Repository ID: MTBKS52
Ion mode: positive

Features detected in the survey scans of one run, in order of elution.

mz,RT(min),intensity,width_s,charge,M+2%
100.015,18.18,8.9e0,4,-,-
136.470,18.18,7.1e0,4,-,-
149.958,18.19,1.9e1,12,-,-
217.866,18.19,1.3e1,8,-,-
291.873,18.19,9.1e0,7,-,-
464.739,18.19,7.1e0,3,-,-
100.929,18.19,5.0e0,4,-,-
263.877,18.20,3.7e1,6,-,-
361.802,18.20,1.3e1,5,-,-
295.912,18.20,9.6e0,5,-,-
153.007,18.20,8.4e0,6,-,-
105.966,18.20,7.1e0,5,-,-
101.016,18.20,4.1e0,6,-,-
247.875,18.21,1.7e1,11,-,-
153.955,18.21,1.0e1,4,-,-
278.899,18.21,7.1e0,4,-,-
538.730,18.21,5.1e0,4,-,-
111.022,18.21,2.7e1,4,-,-
235.879,18.21,1.5e1,3,-,-
102.956,18.22,1.1e1,3,-,-
115.975,18.24,3.6e1,3,-,-
107.962,18.24,4.1e0,4,-,-
101.016,18.24,4.1e0,6,-,-
310.862,18.25,1.2e1,2,-,-
146.945,18.25,1.0e1,4,-,-
405.784,18.25,4.1e0,5,-,-
143.969,18.26,3.7e1,8,-,-
131.983,18.26,1.3e1,5,-,-
165.449,18.26,5.1e0,4,-,-
363.797,18.27,3.3e1,9,-,-
139.032,18.27,5.1e0,3,-,-
193.926,18.27,2.1e1,8,-,-
338.848,18.27,1.1e1,3,-,-
185.990,18.29,2.4e1,10,-,-
111.026,18.29,2.2e1,4,-,-
117.938,18.29,2.1e1,4,-,-
241.892,18.30,1.9e1,6,-,-
109.969,18.31,4.1e0,2,-,-
143.965,18.32,3.6e1,8,-,-
115.972,18.32,2.0e1,4,-,-
156.017,18.32,1.2e1,7,-,-
135.952,18.32,1.7e1,6,-,-
184.993,18.32,1.6e1,4,-,-
144.940,18.32,4.1e0,3,-,-
112.019,18.33,9.1e0,6,-,-
111.977,18.34,3.0e1,3,-,-
102.098,18.35,2.0e1,5,-,-
108.974,18.37,7.1e0,3,-,-
118.946,18.38,2.4e1,4,-,-
512.844,18.38,7.1e0,4,-,-
156.980,18.38,1.1e1,5,-,-
112.961,18.39,1.4e1,14,-,-
102.949,18.39,6.1e0,5,-,-
112.025,18.41,5.1e0,5,-,-
159.978,18.42,4.1e1,14,-,-
160.993,18.42,1.7e1,4,-,-
137.974,18.42,8.1e0,6,-,-
100.940,18.43,1.3e1,10,-,-
202.017,18.43,3.0e0,6,-,-
163.946,18.44,9.1e0,4,-,-
101.969,18.44,7.5e0,6,-,-
108.971,18.44,7.3e0,5,-,-
145.935,18.45,2.9e1,6,-,-
146.946,18.45,1.2e1,8,-,-
338.838,18.45,8.1e0,2,-,-
105.968,18.45,5.0e0,6,-,-
145.938,18.46,3.1e1,8,-,-
107.954,18.46,9.1e0,8,-,-
118.950,18.48,3.8e1,5,-,-
131.933,18.48,6.1e0,7,-,-
414.774,18.48,4.5e0,3,-,-
100.511,18.48,4.1e0,4,-,-
116.947,18.48,4.1e0,8,-,-
140.963,18.49,8.3e0,4,-,-
318.791,18.49,6.1e0,5,-,-
102.097,18.50,1.5e1,6,-,-
193.931,18.51,1.7e1,12,-,-
143.968,18.52,4.1e1,11,-,-
111.975,18.52,1.9e1,8,-,-
184.989,18.52,1.2e1,6,-,-
112.959,18.52,9.1e0,4,-,-
100.950,18.52,7.6e0,3,-,-
100.936,18.54,1.9e1,2,-,-
102.953,18.54,5.7e0,5,-,-
147.934,18.55,4.1e0,4,-,-
246.874,18.56,3.5e1,10,-,-
305.914,18.56,9.6e0,3,-,-
147.956,18.56,5.1e0,4,-,-
160.997,18.57,1.6e1,11,-,-
102.100,18.58,1.5e1,3,-,-
259.901,18.58,1.1e1,4,-,-
112.962,18.60,8.9e0,3,-,-
276.918,18.60,6.5e0,4,-,-
155.008,18.60,3.7e1,8,-,-
117.943,18.61,3.0e1,4,-,-
186.970,18.61,2.6e1,5,-,-
107.962,18.61,8.1e0,4,-,-
186.965,18.62,2.6e1,5,-,-
263.879,18.62,1.8e1,5,-,-
107.074,18.62,9.5e0,3,-,-
139.968,18.64,3.3e1,10,-,-
201.014,18.65,1.5e1,9,-,-
112.967,18.65,1.0e1,3,-,-
131.930,18.65,4.1e0,4,-,-
111.976,18.65,1.1e1,5,-,-
117.939,18.66,3.5e1,3,-,-
135.952,18.66,2.3e1,15,-,-
131.985,18.66,6.1e0,3,-,-
107.078,18.66,4.1e0,3,-,-
185.995,18.67,2.0e1,5,-,-
114.973,18.67,1.9e1,6,-,-
102.957,18.67,7.1e0,4,-,-
100.939,18.68,1.7e1,5,-,-
453.814,18.69,7.1e0,4,-,-
275.905,18.70,7.1e0,3,-,-
187.941,18.70,3.0e0,3,-,-
100.943,18.71,1.4e1,6,-,-
149.026,18.71,4.1e0,5,-,-
101.973,18.71,5.5e0,2,-,-
125.968,18.72,5.1e0,4,-,-
107.072,18.72,4.1e0,4,-,-
135.950,18.73,2.9e1,8,-,-
159.977,18.73,1.9e1,5,-,-
193.937,18.73,1.0e1,4,-,-
218.876,18.75,6.1e0,3,-,-
154.970,18.76,8.5e0,6,-,-
111.977,18.76,8.4e0,9,-,-
140.967,18.77,1.5e1,10,-,-
220.053,18.78,7.1e0,6,-,-
136.958,18.78,5.1e0,4,-,-
126.974,18.78,4.1e0,5,-,-
101.970,18.80,7.1e0,5,-,-
143.968,18.82,3.7e1,13,-,-
139.969,18.82,3.0e1,7,-,-
408.800,18.82,1.5e1,5,-,-
115.962,18.82,6.1e0,3,-,-
125.977,18.82,4.1e0,5,-,-
116.954,18.83,7.1e0,6,-,-
220.041,18.83,6.1e0,4,-,-
262.858,18.87,8.6e0,4,-,-
184.994,18.87,7.1e0,5,-,-
146.943,18.88,1.7e1,7,-,-
102.097,18.88,1.3e1,8,-,-
107.072,18.88,8.1e0,7,-,-
193.941,18.88,7.1e0,4,-,-
414.748,18.88,6.1e0,6,-,-
101.966,18.88,4.1e0,4,-,-
107.956,18.89,1.3e1,13,-,-
406.810,18.90,5.1e0,6,-,-
154.969,18.92,7.7e0,6,-,-
258.891,18.94,2.1e1,7,-,-
146.940,18.94,1.7e1,4,-,-
130.970,18.95,2.2e1,6,-,-
139.967,18.95,2.1e1,5,-,-
159.970,18.95,1.5e1,3,-,-
186.963,18.96,1.5e1,5,-,-
151.947,18.97,6.1e0,4,-,-
158.972,18.98,3.8e1,3,-,-
102.094,18.98,1.5e1,6,-,-
135.953,18.99,3.2e1,11,-,-
163.947,19.00,1.7e1,3,-,-
205.034,19.00,4.1e0,4,-,-
126.974,19.02,4.1e0,5,-,-
145.942,19.03,3.5e1,4,-,-
128.958,19.03,2.4e1,17,-,-
156.018,19.05,5.1e0,5,-,-
174.036,19.05,4.1e0,5,-,-
131.931,19.06,4.1e0,3,-,-
159.974,19.07,1.6e1,6,-,-
305.908,19.09,4.1e0,4,-,-
220.045,19.09,9.1e0,3,-,-
512.829,19.10,4.1e0,3,-,-
146.947,19.11,1.7e1,3,-,-
182.961,19.14,8.1e0,3,-,-
155.008,19.14,3.1e1,20,-,-
143.965,19.15,2.9e1,7,-,-
102.092,19.15,1.3e1,5,-,-
201.015,19.15,1.2e1,3,-,-
163.944,19.17,1.5e1,8,-,-
114.981,19.18,8.1e0,3,-,-
155.012,19.19,2.3e1,5,-,-
146.940,19.19,1.1e1,8,-,-
136.957,19.19,4.1e0,4,-,-
158.969,19.20,4.3e1,14,-,-
258.897,19.20,1.1e1,4,-,-
121.121,19.20,5.0e0,5,-,-
130.975,19.21,2.3e1,8,-,-
116.949,19.25,6.1e0,4,-,-
185.997,19.25,1.8e1,7,-,-
102.095,19.25,1.8e1,12,-,-
223.076,19.25,8.1e0,4,-,-
112.958,19.25,4.1e0,7,-,-
144.958,19.27,8.1e0,3,-,-
140.969,19.28,9.1e0,4,-,-
155.007,19.29,2.2e1,7,-,-
297.096,19.30,7.1e0,4,-,-
126.956,19.31,4.1e0,4,-,-
128.959,19.31,2.4e1,4,-,-
183.972,19.31,6.1e0,4,-,-
149.961,19.31,5.1e0,3,-,-
